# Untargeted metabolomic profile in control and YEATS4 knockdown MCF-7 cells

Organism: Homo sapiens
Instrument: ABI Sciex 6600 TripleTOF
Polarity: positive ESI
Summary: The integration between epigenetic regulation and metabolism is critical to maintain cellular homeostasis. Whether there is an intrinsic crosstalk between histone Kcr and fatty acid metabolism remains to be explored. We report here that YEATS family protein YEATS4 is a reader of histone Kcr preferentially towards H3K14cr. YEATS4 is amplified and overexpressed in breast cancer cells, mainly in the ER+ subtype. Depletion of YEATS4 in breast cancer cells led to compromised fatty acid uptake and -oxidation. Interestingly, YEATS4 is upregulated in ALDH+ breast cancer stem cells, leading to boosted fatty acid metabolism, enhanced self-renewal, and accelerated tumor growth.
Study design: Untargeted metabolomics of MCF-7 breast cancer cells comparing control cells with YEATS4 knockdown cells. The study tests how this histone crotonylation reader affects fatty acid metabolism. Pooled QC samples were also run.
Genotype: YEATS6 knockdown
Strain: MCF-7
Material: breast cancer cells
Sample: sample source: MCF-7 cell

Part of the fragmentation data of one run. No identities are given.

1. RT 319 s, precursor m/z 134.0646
strong (>30%): 58.066 70.067 64.928
medium (5-30%): 80.054 41.038 43.055 44.050 74.025 88.078 52.974 56.051 58.995 61.023 81.010 99.990 107.052 124.017 124.867

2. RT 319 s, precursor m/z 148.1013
strong (>30%): 74.006 84.082
medium (5-30%): 67.058 46.995 88.024 102.002 56.049 42.035 85.068 57.070 69.060 120.016
weak (<5%): 43.018 44.983 58.068 133.022 41.039 59.075

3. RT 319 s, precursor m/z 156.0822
strong (>30%): 110.076 93.046 83.062 82.055
medium (5-30%): 68.050 56.051 81.048 95.063 56.970 66.034 74.011 96.056 120.012 42.049 44.974 67.053 70.028 72.064

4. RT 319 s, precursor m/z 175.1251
strong (>30%): 70.067
medium (5-30%): 60.057 98.060
weak (<5%): 71.052 72.080 73.012 84.084 86.009 93.044 98.978 116.079 130.104 139.037 42.038 43.047 56.050 76.024 81.045

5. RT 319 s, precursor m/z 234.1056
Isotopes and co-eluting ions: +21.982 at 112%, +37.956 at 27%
strong (>30%): 111.045 155.075 83.051 123.056 151.871 173.094
medium (5-30%): 45.036 70.068 84.046 114.059 124.079 130.056 179.872 207.878 42.948 52.068 55.055 59.050

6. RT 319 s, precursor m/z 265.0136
strong (>30%): 122.071 223.985 144.050
medium (5-30%): 196.974 81.053 158.024 42.034 70.067 87.043 136.069 137.057 153.891 171.791 191.042 209.081 224.762 251.984 265.014

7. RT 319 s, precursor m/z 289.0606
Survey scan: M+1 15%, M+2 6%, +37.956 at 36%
strong (>30%): 186.031 140.023 243.054
medium (5-30%): 158.034 112.022 86.104 197.050 214.024 215.057 61.040 65.954 84.083 87.099 88.045 92.992 98.978 114.038 116.021

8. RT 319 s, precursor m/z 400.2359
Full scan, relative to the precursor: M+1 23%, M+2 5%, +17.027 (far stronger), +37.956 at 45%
strong (>30%): 283.185 212.118
medium (5-30%): 70.067 72.082 127.091 128.041 155.085 157.099 169.143 197.102 204.932 243.054 254.157 311.182 48.004 87.056 115.090 120.126

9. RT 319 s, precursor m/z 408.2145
strong (>30%): 126.057 138.058 186.085 72.082 84.046 144.065 205.127 155.084 159.116 168.068 180.114 204.096 208.097 236.102 253.128 356.135
medium (5-30%): 60.049 82.946

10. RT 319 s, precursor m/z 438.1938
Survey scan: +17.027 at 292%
strong (>30%): 176.884 186.085 76.936 103.011 109.089 109.859 126.053 127.165 127.916 142.980 144.071 160.900 180.839 185.020 187.102 188.119 189.999 195.171

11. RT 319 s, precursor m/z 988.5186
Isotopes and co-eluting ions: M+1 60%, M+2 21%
strong (>30%): 988.512
weak (<5%): 65.071 68.908 76.894 216.858 232.958 237.241 397.308 421.034 424.137 427.980 438.202 471.487 476.753 569.094 610.848 651.988 770.954

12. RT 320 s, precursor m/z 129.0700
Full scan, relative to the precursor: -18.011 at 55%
strong (>30%): 83.064
medium (5-30%): 42.037 59.062 70.069 82.057 55.057 56.052 67.042 68.016 84.001 93.130 100.049 108.051 111.062
weak (<5%): 46.913 48.056 48.972 49.946

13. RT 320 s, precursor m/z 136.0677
strong (>30%): 119.036 136.064
medium (5-30%): 92.028 91.054 67.030 94.044 109.054
weak (<5%): 65.042 107.049 55.031 82.044

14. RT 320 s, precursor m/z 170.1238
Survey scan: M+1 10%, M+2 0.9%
strong (>30%): 170.124
medium (5-30%): 128.073
weak (<5%): 84.082 83.073 124.091 58.067 100.080 135.067 97.091 44.051 55.054 68.051 119.036 154.095

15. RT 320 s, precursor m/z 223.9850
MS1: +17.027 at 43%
strong (>30%): 170.123
medium (5-30%): 100.974
weak (<5%): 44.020 128.075 154.088 43.019 45.034 47.955 54.039 58.067 60.975 65.890 71.052 73.027 76.026 77.040 78.989 83.058

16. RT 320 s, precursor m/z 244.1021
strong (>30%): 110.078
medium (5-30%): 84.047 42.037 95.069 153.069 156.080 43.993 57.059 69.074 70.067 70.878 83.004 85.077 93.038 101.004 109.080 111.047 112.056

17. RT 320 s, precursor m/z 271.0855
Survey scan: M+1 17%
strong (>30%): 152.078
medium (5-30%): 150.059 176.102 211.123 219.091 70.071 86.907 110.075 123.055 124.084 134.068 142.123 149.077 151.117 163.092 165.070 169.026 175.098

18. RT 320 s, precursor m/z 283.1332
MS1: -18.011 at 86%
strong (>30%): 122.075 123.081 81.047 117.039 124.091 136.064 144.053 265.115
medium (5-30%): 52.913 100.080 119.075 121.088 129.087 134.885 152.040 154.050 156.964 191.103

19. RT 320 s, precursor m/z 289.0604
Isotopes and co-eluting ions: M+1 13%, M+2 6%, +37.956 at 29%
strong (>30%): 186.028 243.050 112.019 158.027 140.023
medium (5-30%): 215.057 214.014 88.023 116.026 128.116 170.117 197.057 265.983 55.055 58.997 84.044 86.095 122.075

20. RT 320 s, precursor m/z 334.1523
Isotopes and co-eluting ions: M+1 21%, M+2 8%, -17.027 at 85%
strong (>30%): 159.098 132.085 130.076 140.023 144.085 147.081 158.033 170.066 188.075 230.012 307.837 317.126
medium (5-30%): 46.068 64.992 70.066 84.051 90.059 102.058

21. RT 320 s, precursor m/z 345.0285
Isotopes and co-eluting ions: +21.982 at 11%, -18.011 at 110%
strong (>30%): 70.067 130.938 162.113 69.930 76.012 98.992 123.049 129.069 145.077 147.083 159.080 170.066 171.106 173.172 176.885 184.106 198.226 247.098

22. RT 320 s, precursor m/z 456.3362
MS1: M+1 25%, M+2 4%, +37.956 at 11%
strong (>30%): 244.175 456.338
medium (5-30%): 226.164 185.179 70.063 84.083 147.114 116.076 129.113 130.093 213.165 345.099 357.274
weak (<5%): 44.951 57.902 122.016 130.864 181.132

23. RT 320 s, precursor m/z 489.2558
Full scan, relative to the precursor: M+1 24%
strong (>30%): 244.175 211.155 70.066 183.156 279.112 119.918 129.109 217.144 226.161 342.191 456.326
medium (5-30%): 83.961 84.084 103.937 104.058 116.846 118.065 124.044

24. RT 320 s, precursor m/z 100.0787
strong (>30%): 44.018 58.033 59.052 41.028 42.034 54.982 62.904 70.897 83.050 92.045
medium (5-30%): 44.958 47.901 48.077 50.022 50.916 51.036 59.986 66.981

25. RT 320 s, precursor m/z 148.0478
strong (>30%): 74.007
medium (5-30%): 46.995 88.025 84.082 67.054 101.999 120.015 44.981
weak (<5%): 56.050 57.070 69.061 85.069 58.064 60.081 65.042

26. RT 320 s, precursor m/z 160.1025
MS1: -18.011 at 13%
strong (>30%): 100.077
medium (5-30%): 74.007 114.044 70.067 86.009
weak (<5%): 58.997 68.052 81.057 83.013 84.082 85.091 88.025 41.036 55.040 56.050 57.026 58.063 60.079

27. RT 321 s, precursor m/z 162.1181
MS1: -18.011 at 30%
strong (>30%): 43.018 85.029 103.040 58.065 60.083 81.068 100.078 56.053 102.089
medium (5-30%): 57.030 79.046 80.017 84.050 86.062 87.046 98.049 114.045 115.917

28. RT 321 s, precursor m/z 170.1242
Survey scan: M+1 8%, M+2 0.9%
strong (>30%): 170.122
medium (5-30%): 128.073
weak (<5%): 84.080 83.074 124.090 100.077 82.066 55.057 58.066 96.071 97.091 135.069

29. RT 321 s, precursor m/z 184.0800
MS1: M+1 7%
strong (>30%): 86.098 125.003 170.122 98.986 71.073
medium (5-30%): 82.998 45.034 149.038 60.081 101.012 128.072 80.977 84.083 104.111 111.010 56.049 58.066 121.047

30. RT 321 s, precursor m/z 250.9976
strong (>30%): 223.988
medium (5-30%): 196.964 59.050 71.076 72.086 86.099 111.005 123.067 125.002 162.896 216.118 251.001
weak (<5%): 70.070 82.994 97.033 98.990 121.053 122.079

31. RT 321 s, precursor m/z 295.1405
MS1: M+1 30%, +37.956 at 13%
strong (>30%): 120.086
medium (5-30%): 84.046 103.055 122.073 70.066 112.041 148.065 156.053 174.071
weak (<5%): 42.007 45.043 66.990 69.072 91.033 93.059 98.063 102.055 115.045

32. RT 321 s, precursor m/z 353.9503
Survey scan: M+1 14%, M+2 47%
strong (>30%): 285.912 340.926 341.931
medium (5-30%): 312.927 313.915 120.084 62.932 70.067 104.069 130.053 136.067 147.182 148.063 160.901 162.117 163.111 190.092 219.803

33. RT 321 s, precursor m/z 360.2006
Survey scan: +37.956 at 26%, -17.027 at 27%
strong (>30%): 86.098 110.029 72.088 130.051 132.108 183.125 243.146
medium (5-30%): 43.026 73.931 84.047 102.056 107.894 117.089 136.133 147.075 160.904 168.913 169.088

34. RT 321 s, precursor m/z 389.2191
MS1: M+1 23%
strong (>30%): 169.140 70.066
medium (5-30%): 197.139 72.083 101.061 129.060 187.120
weak (<5%): 56.049 60.039 71.089 105.107 110.874 111.040 115.959 130.047 147.076 159.121 171.206

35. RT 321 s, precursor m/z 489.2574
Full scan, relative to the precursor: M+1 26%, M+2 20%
strong (>30%): 279.111 183.152 211.145 70.064 489.253
medium (5-30%): 342.191 46.002 106.962 116.068 119.091 129.058 139.185 169.138 178.969 193.088 217.092 221.975 245.138

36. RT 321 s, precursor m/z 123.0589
strong (>30%): 80.053 42.034 41.026
medium (5-30%): 64.970 78.036 123.056 53.042 96.045 77.041
weak (<5%): 40.018 51.025 94.070

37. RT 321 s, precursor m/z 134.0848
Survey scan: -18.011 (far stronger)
strong (>30%): 70.067 64.930 58.067 41.041 68.052 74.024 80.051 88.077
medium (5-30%): 65.042 86.061 43.062 44.051 45.029 59.033 69.032 71.049 71.999 77.041

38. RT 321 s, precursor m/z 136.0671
strong (>30%): 119.038 136.067
medium (5-30%): 94.041 92.028 91.056 109.013 67.032
weak (<5%): 65.016 46.995 56.049 82.042 107.050

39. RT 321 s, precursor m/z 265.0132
strong (>30%): 122.073 223.986 119.038 196.968
medium (5-30%): 81.045 144.053 136.062 176.043 251.989 45.986 80.053 84.025 108.109 121.057 131.145 150.084 155.100 162.001

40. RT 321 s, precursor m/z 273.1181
strong (>30%): 123.056 141.075 57.072 70.068 76.027 81.045 85.012 122.072
medium (5-30%): 50.025 75.026 95.063 98.103 116.108 132.038 143.944 149.106 152.078 154.925

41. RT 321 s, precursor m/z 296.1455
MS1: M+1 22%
strong (>30%): 46.066 122.073 110.075 95.063
medium (5-30%): 120.083 149.027 223.984 59.053 84.048 88.070 104.112 111.044 121.086 123.060 128.915 147.906 150.074 151.853

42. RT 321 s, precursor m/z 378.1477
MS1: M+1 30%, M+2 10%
strong (>30%): 70.067 146.069 76.023 116.020 144.018 174.066 179.112 185.086 217.148 231.087 291.083
medium (5-30%): 58.997 84.042 107.851 120.084 122.078 135.079 142.038

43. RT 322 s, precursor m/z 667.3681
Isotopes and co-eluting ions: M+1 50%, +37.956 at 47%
strong (>30%): 667.362
medium (5-30%): 76.022 82.092 110.048 135.059 167.046 174.062 231.085 232.926 236.790 238.213 303.709 304.910 359.098 360.914 391.050 396.438 396.973

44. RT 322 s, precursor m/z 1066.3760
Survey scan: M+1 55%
strong (>30%): 1066.365
medium (5-30%): 667.362
weak (<5%): 641.161 180.828 182.918 191.904 197.995 203.843 232.232 236.290 275.025 309.974 321.148 322.179 339.749 363.134 373.789 387.410

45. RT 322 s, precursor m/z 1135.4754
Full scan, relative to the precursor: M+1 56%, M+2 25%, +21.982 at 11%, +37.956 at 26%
strong (>30%): 1135.477
weak (<5%): 1066.388 941.141 1066.548

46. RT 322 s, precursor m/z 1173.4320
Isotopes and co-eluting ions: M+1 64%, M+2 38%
strong (>30%): 1173.442 1135.472
weak (<5%): 1136.486 169.105 173.879 185.949 237.924 306.325 317.043 331.263 332.914 358.300 510.008 510.967 521.282 544.674 598.034 640.193

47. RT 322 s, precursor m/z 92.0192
strong (>30%): 44.054 43.924
medium (5-30%): 66.035 40.975 43.005 45.052 46.059 49.954 58.905 59.890 60.064 61.897 63.082 63.988 65.036 70.973 73.106 74.010

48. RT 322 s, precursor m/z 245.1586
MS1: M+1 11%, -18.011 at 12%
strong (>30%): 70.066 142.036 58.065 114.057
medium (5-30%): 100.078 60.084 86.061 116.076 140.077 64.973 132.073 59.074 98.061 102.967 156.073 215.150
weak (<5%): 55.031 60.953

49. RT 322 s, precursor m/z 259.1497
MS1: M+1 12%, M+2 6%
strong (>30%): 70.064 175.121 60.058 116.073
medium (5-30%): 115.086 128.008 245.160 72.083 88.078 98.979 102.059 130.098 147.988 157.116 158.098 40.963 58.062 62.062

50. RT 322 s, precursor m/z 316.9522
strong (>30%): 147.088 147.980 119.084 126.036 175.127 185.947 219.083
medium (5-30%): 40.907 50.024 52.031 70.066 74.041 80.886 81.072 82.077 149.964 170.055 173.805

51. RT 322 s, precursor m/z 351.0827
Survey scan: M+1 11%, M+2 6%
strong (>30%): 119.093 185.940 351.085 75.910 83.053 92.109 94.966 136.975 147.978 178.036 203.932 254.236 261.844 270.992 276.304 300.034 305.028 328.710

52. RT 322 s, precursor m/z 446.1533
strong (>30%): 121.833 176.853 281.965 73.087 94.870 118.088 121.085 128.958 144.861 174.970 195.169 214.121 225.100 229.141 239.971 266.944 274.150 274.811

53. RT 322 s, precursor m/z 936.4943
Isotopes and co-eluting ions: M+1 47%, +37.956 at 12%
strong (>30%): 936.504
medium (5-30%): 277.202 418.734
weak (<5%): 71.962 73.018 100.019 128.845 147.160 208.952 236.805 238.892 247.821 278.875 309.146 391.323 401.212 416.904 417.487

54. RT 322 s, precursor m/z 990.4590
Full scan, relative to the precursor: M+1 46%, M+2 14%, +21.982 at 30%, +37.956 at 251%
strong (>30%): 990.451
medium (5-30%): 936.478
weak (<5%): 92.924 137.943 152.127 172.917 179.960 206.125 243.160 248.220 299.151 316.043 368.060 413.822 416.930 436.399 456.357 475.185

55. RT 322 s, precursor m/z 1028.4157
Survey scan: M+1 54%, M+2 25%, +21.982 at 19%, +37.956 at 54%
strong (>30%): 1028.412
medium (5-30%): 990.465
weak (<5%): 144.182 227.926 260.978 272.987 295.900 306.692 312.712 317.349 330.348 342.132 354.070 359.024 377.243 391.954 399.008 418.881

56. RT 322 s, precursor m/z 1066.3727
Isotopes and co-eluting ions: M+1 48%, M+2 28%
strong (>30%): 1066.375 1028.425
medium (5-30%): 1028.579
weak (<5%): 161.917 212.147 246.024 258.200 291.275 294.326 321.100 329.276 337.157 353.702 372.663 379.063 385.876 401.345 411.835

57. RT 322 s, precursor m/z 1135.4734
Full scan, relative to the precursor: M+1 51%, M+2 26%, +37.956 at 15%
strong (>30%): 1135.487
weak (<5%): 1066.375 94.008 826.187 840.170 988.391 1131.990

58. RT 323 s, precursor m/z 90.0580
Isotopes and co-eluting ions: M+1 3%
strong (>30%): 44.052

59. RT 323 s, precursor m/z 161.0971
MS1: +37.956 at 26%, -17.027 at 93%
strong (>30%): 68.051 86.062 84.046
medium (5-30%): 101.079 58.066
weak (<5%): 41.039 56.052 97.078 144.072 44.051 69.034 72.090 85.030 98.061 100.077 102.055 115.085 116.073

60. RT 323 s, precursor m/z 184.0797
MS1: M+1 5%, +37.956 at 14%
strong (>30%): 125.002 86.099 98.989
medium (5-30%): 71.075 60.082 82.999 45.036 56.051 111.010 166.070
weak (<5%): 58.068 80.977 84.048 101.013 121.044

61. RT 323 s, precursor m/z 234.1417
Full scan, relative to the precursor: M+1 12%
strong (>30%): 85.029 111.049 155.079
medium (5-30%): 125.002 73.031 86.098 98.983 103.040 115.064 123.055 173.090 192.893 207.880 45.036 55.058 60.084 69.922 72.083

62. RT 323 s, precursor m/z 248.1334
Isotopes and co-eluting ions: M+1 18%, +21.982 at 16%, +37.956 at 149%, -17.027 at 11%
strong (>30%): 74.061 130.052 98.975
medium (5-30%): 84.047 44.052 56.054 85.030 91.059 109.994 119.089 128.007 147.082 170.048 43.021 52.893 56.965 58.065 70.063

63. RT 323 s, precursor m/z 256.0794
strong (>30%): 124.044 85.029
medium (5-30%): 57.034 84.068 98.979 102.987 110.073 111.052 137.061 146.028 159.086 164.066 189.877 228.123 230.929 233.862 159.810 161.992

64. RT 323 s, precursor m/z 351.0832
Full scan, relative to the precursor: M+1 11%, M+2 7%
strong (>30%): 351.082 203.938
medium (5-30%): 59.061 152.050 169.848 200.005 202.966 214.975 264.834 269.112 296.137 311.036 324.142 341.854 227.090 228.813 232.157 233.821

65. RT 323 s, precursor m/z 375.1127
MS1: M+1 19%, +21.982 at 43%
strong (>30%): 68.053 260.132 41.972 69.027 70.071 115.076 120.068 132.068 159.086 171.119 181.821 192.243 198.060 199.070 204.145 232.975 315.030 338.996

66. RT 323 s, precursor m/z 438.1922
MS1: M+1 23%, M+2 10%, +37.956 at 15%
strong (>30%): 438.194
medium (5-30%): 147.085 54.074 86.059 90.056 132.066 167.006 168.019 174.853 179.790 182.087 184.022 184.856 196.066 196.773 198.904 206.038 210.146

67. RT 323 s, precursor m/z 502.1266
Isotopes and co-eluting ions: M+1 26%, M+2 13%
strong (>30%): 155.030 258.060 183.034 140.025 243.048 324.068 399.101 151.055 209.067 123.056 150.938 174.005 193.066 197.049 198.007 202.008 212.055 241.039

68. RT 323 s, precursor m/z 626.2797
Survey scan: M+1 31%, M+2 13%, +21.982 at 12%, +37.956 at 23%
strong (>30%): 626.285
medium (5-30%): 208.081 258.064 289.034
weak (<5%): 59.071 85.971 233.117 296.067 311.671 357.327 393.806 402.218 403.374 430.418 450.339 471.967 502.328 563.043

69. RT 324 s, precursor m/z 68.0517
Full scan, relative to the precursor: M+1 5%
strong (>30%): 68.053 41.041 42.021 45.721 46.528 48.230 48.529 50.252 53.684 54.012
medium (5-30%): 45.054 46.051 46.989 48.032 49.029 50.946 51.920 52.841

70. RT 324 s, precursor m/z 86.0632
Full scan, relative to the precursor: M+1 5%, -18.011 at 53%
strong (>30%): 68.052 41.041
medium (5-30%): 58.068 42.036 43.054 44.016 56.048 57.063 46.042 47.036 48.045 49.001 49.964 55.907 58.939 59.928 63.028 67.063

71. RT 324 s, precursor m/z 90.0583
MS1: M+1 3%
strong (>30%): 44.050

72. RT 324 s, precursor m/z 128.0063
strong (>30%): 44.050 55.056
medium (5-30%): 82.068 56.965 42.033 44.998
weak (<5%): 43.032 56.051 67.033 69.033 84.963 95.979 108.089 40.069 41.005 42.910 50.015 51.908

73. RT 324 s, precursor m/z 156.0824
strong (>30%): 110.074 93.049 68.052 83.062 86.064
medium (5-30%): 82.054 44.050 90.055 56.050 58.065 43.031 66.034 81.048 87.082 95.066
weak (<5%): 111.059 132.077

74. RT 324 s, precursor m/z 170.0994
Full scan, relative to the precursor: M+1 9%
strong (>30%): 110.074 124.089
medium (5-30%): 83.063 96.071 109.079
weak (<5%): 56.049 81.049 84.084 97.077 152.086 68.052 92.051 128.078 42.036 55.046 72.081 82.057 93.051
